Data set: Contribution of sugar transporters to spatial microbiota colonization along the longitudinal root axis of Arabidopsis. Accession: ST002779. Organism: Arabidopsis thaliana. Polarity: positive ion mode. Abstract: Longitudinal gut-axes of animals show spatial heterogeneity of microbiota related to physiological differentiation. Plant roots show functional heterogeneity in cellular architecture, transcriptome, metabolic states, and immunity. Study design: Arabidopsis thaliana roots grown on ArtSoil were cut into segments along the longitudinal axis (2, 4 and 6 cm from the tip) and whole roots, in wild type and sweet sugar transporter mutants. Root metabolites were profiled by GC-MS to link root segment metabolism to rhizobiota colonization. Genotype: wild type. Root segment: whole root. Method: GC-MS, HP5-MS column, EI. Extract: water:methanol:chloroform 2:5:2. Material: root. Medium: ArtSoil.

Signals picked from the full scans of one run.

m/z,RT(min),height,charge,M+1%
503.102,21.36,3.5e4,1,50
204.097,21.51,2.4e5,1,19
73.046,21.51,1.5e5,1,9
217.104,21.51,8.3e4,-,-
191.089,21.52,5.2e4,1,17
73.046,21.84,2.1e5,1,8
324.154,21.84,1.8e5,1,27
361.164,21.84,1.3e5,1,32
217.097,21.84,7.8e4,1,24
450.206,21.84,4.8e4,1,40
169.066,21.84,4.5e4,1,14
243.120,21.84,4.1e4,1,21
271.115,21.84,3.7e4,1,22
204.098,21.88,3.4e5,1,19
217.103,21.88,5.7e4,1,26
191.089,21.88,5.4e4,1,18
355.067,22.04,7.0e4,1,35
429.085,22.05,6.1e4,1,42
221.082,22.05,5.0e4,1,23
361.165,22.07,2.5e5,1,31
169.066,22.07,3.7e4,1,17
73.046,22.08,1.7e5,1,8
217.102,22.08,5.6e4,1,24
361.165,22.63,3.6e4,1,32
355.066,22.75,4.2e4,1,35
429.084,22.75,3.7e4,1,45
343.331,23.16,5.5e4,1,25
472.404,23.16,4.0e4,1,39
382.355,23.17,7.9e4,1,31
129.071,23.17,4.9e4,-,-
83.085,23.35,1.4e5,1,8
394.356,23.35,1.3e5,1,31
484.405,23.35,1.2e5,1,38
73.046,23.35,1.0e5,1,9
255.208,23.35,9.2e4,1,21
129.071,23.35,9.1e4,1,18
81.069,23.35,6.9e4,1,9
159.115,23.35,5.2e4,-,-
69.069,23.35,5.0e4,1,7
133.099,23.35,4.9e4,1,17
105.068,23.35,4.8e4,1,15
145.099,23.35,4.7e4,-,-
119.084,23.35,4.5e4,-,-
379.332,23.35,4.5e4,1,30
147.113,23.35,4.4e4,1,16
91.053,23.35,4.3e4,1,14
79.050,23.35,4.3e4,-,-
253.192,23.35,3.6e4,-,-
107.084,23.35,3.6e4,-,-
95.084,23.35,3.5e4,-,-
93.069,23.35,3.4e4,-,-
355.331,23.35,3.3e4,1,28
69.069,23.74,4.2e4,1,8
143.085,23.74,4.2e4,-,-
396.372,23.74,3.4e5,1,31
357.348,23.74,2.1e5,1,27
129.071,23.74,2.0e5,1,16
486.421,23.74,1.7e5,1,39
73.046,23.74,1.5e5,1,9
381.348,23.74,1.2e5,1,31
75.025,23.74,1.1e5,-,-
95.084,23.74,8.8e4,1,9
145.099,23.74,8.4e4,-,-
105.068,23.74,7.5e4,-,-
121.099,23.74,7.5e4,1,17
119.084,23.74,7.1e4,-,-
255.208,23.74,7.0e4,1,24
81.069,23.74,7.0e4,1,10
107.084,23.74,6.7e4,-,-
356.340,23.74,6.4e4,-,-
159.115,23.74,5.7e4,-,-
91.053,23.74,5.6e4,-,-
133.099,23.74,5.4e4,-,-
147.113,23.74,5.2e4,-,-
79.051,23.74,5.0e4,1,10
109.100,23.74,5.0e4,1,12
161.130,23.74,4.9e4,-,-
93.069,23.74,4.9e4,-,-
131.083,23.74,4.9e4,-,-
160.122,23.74,4.3e4,-,-
163.146,23.74,4.2e4,1,15
135.115,23.74,4.2e4,-,-
471.397,23.74,4.2e4,1,37
275.270,23.74,4.0e4,1,23
213.161,23.74,3.7e4,-,-
67.053,23.74,3.5e4,1,8
120.091,23.74,3.5e4,-,-
149.130,23.74,3.3e4,1,16
173.130,23.74,3.3e4,-,-
217.104,24.49,3.6e4,1,24
361.164,24.49,1.2e5,1,31
437.198,24.49,3.2e4,1,38
